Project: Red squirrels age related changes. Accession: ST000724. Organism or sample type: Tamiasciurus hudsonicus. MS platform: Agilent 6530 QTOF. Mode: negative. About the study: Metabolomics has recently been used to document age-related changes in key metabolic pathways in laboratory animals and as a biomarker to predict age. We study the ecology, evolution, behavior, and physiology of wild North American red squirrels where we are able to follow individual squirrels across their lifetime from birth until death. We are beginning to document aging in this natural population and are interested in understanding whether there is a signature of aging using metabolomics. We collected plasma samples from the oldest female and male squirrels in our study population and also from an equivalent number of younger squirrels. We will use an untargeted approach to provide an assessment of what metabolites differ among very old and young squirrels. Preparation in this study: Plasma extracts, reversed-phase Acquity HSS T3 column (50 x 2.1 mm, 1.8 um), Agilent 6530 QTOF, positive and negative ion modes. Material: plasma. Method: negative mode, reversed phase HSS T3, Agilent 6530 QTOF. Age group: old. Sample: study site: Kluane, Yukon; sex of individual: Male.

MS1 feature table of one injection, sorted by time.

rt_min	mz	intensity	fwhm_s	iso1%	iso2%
24.69	674.513	1.2e3	4	-	-
24.70	571.290	6.7e3	5	40	-
24.70	728.529	5.4e3	6	60	-
24.70	110.976	5.3e3	4	-	-
24.70	744.552	5.1e3	6	51	-
24.70	477.306	3.8e3	5	-	-
24.70	323.220	3.6e3	5	26	-
24.70	920.575	3.5e3	6	-	-
24.70	351.251	3.3e3	5	22	-
24.70	194.924	3.1e3	5	-	-
24.70	180.900	2.6e3	5	-	-
24.70	478.301	2.5e3	5	-	-
24.70	783.555	2.3e3	5	-	-
24.70	787.539	2.2e3	5	-	-
24.70	281.248	2.2e3	4	-	-
24.70	599.321	2.2e3	5	-	-
24.70	860.554	2.1e3	4	-	-
24.70	919.675	2.0e3	5	-	-
24.70	881.549	2.0e3	4	72	-
24.70	715.543	2.0e3	4	-	-
24.70	751.541	1.9e3	6	-	-
24.70	760.550	1.8e3	6	-	-
24.70	837.562	1.7e3	7	71	-
24.70	433.213	1.7e3	5	-	-
24.70	849.578	1.7e3	6	-	-
24.70	182.897	1.7e3	5	-	-
24.70	529.284	1.6e3	7	-	-
24.70	970.733	1.6e3	5	-	-
24.70	917.627	1.6e3	6	-	-
24.70	533.289	1.6e3	5	46	-
24.70	761.542	1.4e3	5	-	-
24.70	170.871	1.3e3	5	-	-
24.70	965.718	1.3e3	6	-	-
24.70	899.605	1.3e3	4	-	-
24.70	955.684	1.3e3	5	-	-
24.70	975.710	1.3e3	3	-	-
24.71	832.532	6.6e3	4	-	-
24.71	826.563	5.5e3	5	64	-
24.71	283.264	4.2e3	4	24	-
24.71	483.276	3.6e3	5	31	-
24.71	883.547	3.1e3	6	-	-
24.71	531.275	2.8e3	6	41	-
24.71	136.897	2.8e3	6	-	-
24.71	530.274	2.2e3	6	-	-
24.71	716.532	2.2e3	7	48	40
24.71	961.739	2.0e3	4	74	73
24.71	726.543	1.9e3	6	-	-
24.71	763.544	1.9e3	7	-	-
24.71	480.301	1.8e3	7	-	-
24.71	784.548	1.7e3	6	73	-
24.71	782.556	1.7e3	7	-	-
24.71	621.307	1.5e3	5	-	-
24.71	180.972	1.5e3	13	-	-
24.71	710.520	1.5e3	5	61	70
24.71	142.929	1.5e3	6	-	-
24.71	327.186	1.5e3	4	-	-
24.71	869.583	1.4e3	4	-	-
24.71	873.589	1.3e3	7	-	-
24.71	969.697	1.2e3	3	-	-
24.71	576.278	1.2e3	5	-	-
24.71	878.592	7.4e3	5	58	25
24.71	119.036	6.5e3	7	12	-
24.71	179.056	4.0e3	6	-	-
24.71	985.709	2.6e3	5	81	-
24.71	935.737	1.5e3	5	-	-
24.71	215.034	1.4e3	4	-	-
24.72	562.297	3.7e3	5	43	-
24.72	906.599	3.0e3	5	76	-
24.72	591.462	2.7e3	3	37	-
24.72	691.533	2.4e3	7	49	40
24.72	788.545	2.0e3	2	-	-
24.72	500.294	1.5e3	5	-	-
24.72	690.507	1.5e3	5	-	-
24.73	772.534	6.8e3	7	-	-
24.73	134.892	4.1e3	8	-	-
24.73	908.572	3.9e3	4	61	33
24.73	770.544	3.3e3	6	-	-
24.73	128.950	3.0e3	7	-	-
24.73	512.282	2.8e3	6	-	-
24.73	134.865	2.7e3	12	-	-
24.73	488.280	2.7e3	6	-	-
24.73	749.537	2.6e3	6	-	-
24.73	132.868	2.5e3	24	-	-
24.73	221.946	2.5e3	7	-	-
24.73	339.200	2.3e3	7	-	-
24.73	552.269	2.3e3	6	36	42
24.73	633.473	1.8e3	4	-	-
24.73	513.284	1.6e3	6	-	-
24.73	207.966	1.3e3	5	-	-
24.74	738.621	3.5e3	4	52	-
24.74	658.563	2.1e3	3	-	-
24.74	118.925	1.7e3	11	-	-
24.75	846.551	7.0e3	5	48	17
24.75	618.522	4.0e3	3	41	36
24.75	786.564	2.5e3	7	-	-
24.75	914.537	2.0e3	7	57	-
24.77	923.589	1.7e3	4	-	-
24.77	115.956	1.4e3	9	-	-
24.78	699.514	2.0e3	10	-	-
24.79	173.929	6.4e3	3	-	-
24.79	698.514	4.5e3	8	45	-
24.79	952.553	2.6e3	5	58	36
24.79	902.523	1.2e3	6	-	-
24.80	174.955	4.3e3	35	-	-
24.80	874.540	2.1e3	5	52	53
24.82	159.948	2.0e3	10	-	-
24.82	119.909	1.7e3	6	-	-
24.82	922.579	3.3e3	7	62	-
24.82	820.555	3.0e3	4	54	-
24.82	586.498	2.5e3	4	42	53
24.82	163.898	2.2e3	6	-	-
24.82	898.572	1.7e3	6	-	-
24.83	878.593	7.8e3	4	60	31
24.83	362.946	2.3e3	7	-	-
24.84	812.581	8.0e3	4	56	17
24.84	203.972	1.9e3	7	-	-
24.85	801.612	5.5e3	4	-	-
24.85	940.550	2.2e3	4	-	-
24.87	740.524	7.9e3	5	48	-
24.87	788.581	6.8e3	7	53	-
24.87	102.938	1.6e3	3	-	-
24.88	797.550	5.8e3	7	34	14
24.89	766.540	7.5e3	6	50	-
24.90	744.554	2.9e3	6	41	-
24.90	774.546	2.0e3	6	-	-
24.90	891.533	1.6e3	8	-	-
24.91	774.543	2.3e3	6	74	-
24.92	816.592	2.2e3	7	-	-
24.92	754.542	1.5e3	4	46	-
24.92	435.346	6.7e3	4	30	7
24.92	515.288	5.1e3	4	30	44
24.92	496.286	4.0e3	4	-	-
24.92	467.303	1.2e3	7	-	-
24.93	497.304	2.1e3	2	-	-
24.93	132.942	1.3e3	11	-	-
24.93	780.552	1.3e3	9	-	-
24.94	890.528	2.8e3	9	-	-
24.94	134.867	1.9e3	4	-	-
24.94	802.573	1.4e3	2	-	-
24.95	540.312	1.8e3	3	41	-
24.96	934.536	2.0e3	6	46	-
24.96	930.527	1.4e3	6	46	43
24.97	862.547	3.9e3	12	61	40
24.97	940.552	3.9e3	5	51	19
24.97	777.608	1.3e3	4	-	-
24.97	203.973	2.2e3	8	-	-
24.97	827.620	1.4e3	5	-	-
24.98	242.944	1.3e3	9	-	-
24.99	163.898	3.6e3	5	-	-
24.99	868.565	3.5e3	4	53	51
24.99	906.587	3.0e3	4	54	17
24.99	362.946	2.9e3	7	36	-
24.99	936.553	1.3e3	4	46	53
24.99	115.956	1.3e3	9	-	-
25.00	173.957	5.4e3	4	-	-
25.00	946.580	4.8e3	4	65	25
25.00	119.908	2.7e3	6	-	-
25.00	348.951	1.5e3	3	-	-
25.01	159.946	1.8e3	7	21	-
25.01	165.895	1.3e3	5	-	-
25.02	789.614	4.5e3	4	-	-
25.02	842.594	4.2e3	5	55	-
25.02	218.954	2.8e3	9	-	-
25.02	393.373	1.6e3	5	33	-
25.02	890.548	1.3e3	4	-	-
25.02	231.932	2.8e3	8	-	-
25.02	966.566	2.2e3	3	49	-
25.02	134.865	1.8e3	11	-	-
25.02	882.592	1.8e3	5	-	-
25.02	866.587	1.5e3	5	45	-
25.03	790.548	7.2e3	6	48	-
25.04	916.540	1.3e3	4	-	-
25.05	748.529	4.1e3	4	61	-
25.05	750.543	4.0e3	5	55	-
25.05	659.489	2.2e3	5	43	-
25.06	922.580	6.1e3	5	61	20
25.07	794.565	1.7e3	4	-	-
25.07	940.537	1.7e3	5	81	33
25.08	858.577	1.8e3	3	-	-
25.09	736.528	4.0e3	5	44	34
25.11	672.579	2.8e3	5	43	-
25.11	914.473	1.5e3	4	57	-
25.11	835.535	1.4e3	12	29	-
25.12	916.524	2.0e3	3	-	-
25.12	762.541	1.3e3	10	58	-
25.15	770.570	2.1e3	6	-	-
25.16	712.528	3.2e3	5	48	32
25.16	642.568	2.6e3	8	39	-
25.17	824.567	1.3e3	10	51	-
25.18	724.529	6.2e3	4	51	-
25.18	750.545	4.5e3	4	52	23
25.19	800.625	2.7e3	5	49	-
25.19	810.532	2.6e3	5	54	-
25.19	774.544	2.3e3	5	64	-
25.19	780.553	1.9e3	5	50	24
25.21	147.927	1.8e3	10	-	-
25.21	794.566	1.6e3	8	-	-
25.22	916.543	3.0e3	18	64	-
25.22	103.937	1.3e3	10	-	-
25.22	844.571	2.1e3	8	-	-
